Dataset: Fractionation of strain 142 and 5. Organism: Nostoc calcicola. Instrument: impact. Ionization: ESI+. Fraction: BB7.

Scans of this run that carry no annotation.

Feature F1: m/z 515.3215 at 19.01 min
strong (>30%): 515.3241
medium (5-30%): 133.0881 102.0676

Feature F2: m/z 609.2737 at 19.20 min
strong (>30%): 609.2758
medium (5-30%): 549.2566 177.1138 175.1350 155.1003 133.0872 124.0820 117.0921 102.0697
weak (<5%): 146.0955

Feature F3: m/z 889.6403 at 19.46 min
strong (>30%): 177.1142 175.1347 133.0868 117.0920
medium (5-30%): 887.6454 233.1764 221.1398 188.1048 166.0914 155.1003

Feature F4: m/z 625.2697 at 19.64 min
strong (>30%): 625.2725 592.2707 591.2645 133.0872
medium (5-30%): 623.2885 623.2540 593.2737 177.1145 124.0824 117.0921

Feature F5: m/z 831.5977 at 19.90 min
strong (>30%): 177.1137 175.1337 133.0870 117.0919
medium (5-30%): 233.1753 221.1405 188.1039 166.0915 155.0996 144.0772

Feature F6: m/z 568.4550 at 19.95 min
strong (>30%): 568.4603 368.3556 133.0863
medium (5-30%): 369.3590 311.2971 177.1132 124.0826 123.1186 117.0918 102.0692

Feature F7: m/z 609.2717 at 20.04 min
strong (>30%): 609.2739
medium (5-30%): 177.1126 175.1342 155.1007 146.0942 133.0869 124.0812 117.0918 102.0684
weak (<5%): 221.1409

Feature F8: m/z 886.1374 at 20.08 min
strong (>30%): 886.1447
medium (5-30%): 177.1137 175.1339 133.0869 117.0924
weak (<5%): 233.1769 221.1398 210.1174 188.1040 166.0912

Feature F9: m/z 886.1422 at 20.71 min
strong (>30%): 886.1443
medium (5-30%): 177.1131 133.0866 117.0914
weak (<5%): 233.1770 221.1398 210.1183 188.1042 175.1342 166.0913

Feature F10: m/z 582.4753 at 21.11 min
strong (>30%): 582.4778 368.3554
medium (5-30%): 369.3581 177.1141 133.0869 124.0825 123.1182 117.0920
weak (<5%): 155.1001 102.0681

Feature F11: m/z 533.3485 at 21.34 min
strong (>30%): 533.3486
medium (5-30%): 531.3902 133.0862 117.0931
weak (<5%): 531.3528 177.1151 175.1340 155.1016 124.0810 102.0686

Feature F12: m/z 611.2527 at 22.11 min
strong (>30%): 609.2744
medium (5-30%): 177.1132 175.1351 133.0868 124.0818 117.0923 102.0690
weak (<5%): 233.1783 221.1405 155.1004

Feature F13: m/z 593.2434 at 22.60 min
strong (>30%): 593.2399
medium (5-30%): 591.4921 591.2246 335.2576 313.2743 261.2220 177.1128 155.0983 133.0848 117.0901

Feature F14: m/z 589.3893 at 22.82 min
strong (>30%): 589.3967
medium (5-30%): 571.4742 441.3191 335.2594 313.2748 311.2624 261.2217 199.1275 133.0863 117.0911

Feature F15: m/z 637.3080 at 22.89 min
strong (>30%): 637.3090 581.2455
medium (5-30%): 582.2480 525.1830 393.0868
weak (<5%): 583.2495 526.1870 133.0867 117.0919

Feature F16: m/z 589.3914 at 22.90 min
strong (>30%): 589.3959 571.4752 335.2610 311.2593 261.2208
medium (5-30%): 572.4834 497.4410 313.2747 133.0882 117.0910

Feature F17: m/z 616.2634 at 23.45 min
strong (>30%): 616.2628
medium (5-30%): 608.2680 597.2758 596.2635 595.2565 574.2692 573.7658 573.2585 572.7575

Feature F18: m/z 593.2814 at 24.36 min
strong (>30%): 593.2801
medium (5-30%): 592.2697

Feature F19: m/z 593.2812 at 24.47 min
strong (>30%): 593.2819 592.2736

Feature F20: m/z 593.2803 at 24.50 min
strong (>30%): 593.2801
weak (<5%): 533.2595

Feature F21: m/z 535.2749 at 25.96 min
strong (>30%): 535.2740
medium (5-30%): 504.2511 503.2472
weak (<5%): 462.2453 461.2332

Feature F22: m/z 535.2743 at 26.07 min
strong (>30%): 535.2750
medium (5-30%): 504.2544 503.2497
weak (<5%): 533.2634 507.2716 505.2556 478.2726 477.2711 462.2388 461.2364

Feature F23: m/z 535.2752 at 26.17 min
strong (>30%): 535.2745
medium (5-30%): 504.2505 503.2474
weak (<5%): 533.2609 505.2598 478.2697 477.2677 462.2401 461.2386 447.2146

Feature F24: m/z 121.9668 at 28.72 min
strong (>30%): 107.0731 106.0658
medium (5-30%): 120.0817

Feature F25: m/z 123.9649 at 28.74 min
strong (>30%): 122.0972
medium (5-30%): 121.0896 107.0740 106.0657

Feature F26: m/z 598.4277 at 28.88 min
strong (>30%): 598.7623 598.4271 598.0938
weak (<5%): 597.7532

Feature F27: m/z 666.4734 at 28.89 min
strong (>30%): 666.4719
weak (<5%): 664.7778 664.6143 664.4365 664.2491 664.0416 663.8409 648.4462 648.1932 647.9448

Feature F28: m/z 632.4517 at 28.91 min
strong (>30%): 632.4504
weak (<5%): 630.7729 630.4135 630.2537 630.1763 226.9540

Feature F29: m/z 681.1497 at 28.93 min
strong (>30%): 681.1501
weak (<5%): 679.4497 679.3318 679.2776 679.1171 669.4399 666.8439 666.6503 666.4424 662.7054

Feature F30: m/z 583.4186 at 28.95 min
strong (>30%): 583.4178
weak (<5%): 581.7922 581.5941

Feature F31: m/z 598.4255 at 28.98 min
strong (>30%): 598.4276
weak (<5%): 226.9535

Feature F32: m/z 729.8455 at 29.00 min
strong (>30%): 729.8477
medium (5-30%): 728.2849 728.0827 727.8817
weak (<5%): 716.8753 716.6777 716.4757 716.2789 716.0775 695.7252

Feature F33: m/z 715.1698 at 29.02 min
strong (>30%): 715.1719
medium (5-30%): 713.4749 713.2764 713.0752 701.8666 701.6666 699.4765 699.2277 696.2254 695.9753

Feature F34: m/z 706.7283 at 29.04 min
strong (>30%): 706.7317
medium (5-30%): 705.0703 704.8710 704.6705 704.4702 695.6639 693.4595 693.2658 693.0630 692.8630

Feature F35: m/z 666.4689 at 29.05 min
strong (>30%): 666.4717
medium (5-30%): 654.8373 648.6965 648.4442 648.1932 647.9434
weak (<5%): 664.4407 655.0406 654.6292 652.2330

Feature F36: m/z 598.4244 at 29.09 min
strong (>30%): 598.4271
weak (<5%): 596.4006 226.9539

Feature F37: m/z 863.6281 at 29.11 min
strong (>30%): 863.6313
medium (5-30%): 841.9211
weak (<5%): 861.9267 861.5903 846.3135 846.0678 845.8160 845.5679 842.2515 841.5848

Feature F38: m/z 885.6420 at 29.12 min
strong (>30%): 885.6450
weak (<5%): 868.5938 862.5840 862.2643 861.9298 861.6147 853.0550 846.0746 621.4156 117.0920

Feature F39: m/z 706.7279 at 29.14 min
strong (>30%): 706.7318
medium (5-30%): 705.0690 704.8698 704.6699 704.4688 177.1139 133.0867
weak (<5%): 693.0597 166.0912 117.0920

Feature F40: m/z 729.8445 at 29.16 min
strong (>30%): 729.8480
medium (5-30%): 728.2827 728.0839 727.8829 177.1138 133.0866
weak (<5%): 716.4742 166.0910 144.0782 117.0920

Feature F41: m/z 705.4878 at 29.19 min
strong (>30%): 703.9731 703.7218 703.5142 703.4742 679.4663 177.1136 166.0907 144.0780 133.0865 117.0917

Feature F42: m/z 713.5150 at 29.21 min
strong (>30%): 711.4766 696.2310 695.9767 695.7227 695.4735 679.4652 188.1044 177.1137 133.0875 117.0922

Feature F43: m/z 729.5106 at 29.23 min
strong (>30%): 729.5119
medium (5-30%): 727.8824 177.1131 133.0868
weak (<5%): 727.9824 716.4711 679.4637 621.4215 166.0909 117.0913

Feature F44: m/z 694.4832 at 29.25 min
strong (>30%): 692.8625 692.6613 177.1137 133.0868 117.0921
medium (5-30%): 692.7173 692.4688 681.2525 166.0917 144.0787

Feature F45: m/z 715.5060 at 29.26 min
strong (>30%): 715.5052
medium (5-30%): 713.9847 713.8753 713.6758 713.4742 713.2728 177.1139 166.0920 133.0869 117.0918

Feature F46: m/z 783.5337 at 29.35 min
strong (>30%): 783.5362
medium (5-30%): 781.5147 765.7682 765.5168 765.2706 188.1039 177.1127 166.0906 133.0871 117.0917

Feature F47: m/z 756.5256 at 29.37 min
strong (>30%): 755.0082 754.8942 754.7614 754.6949 754.5082 754.2646 133.0867
medium (5-30%): 188.1047 177.1135 117.0923

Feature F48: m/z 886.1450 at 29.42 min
strong (>30%): 886.1471
weak (<5%): 868.0801 867.8218 233.1765 221.1375 188.1057 177.1140 175.1341 133.0872 117.0919
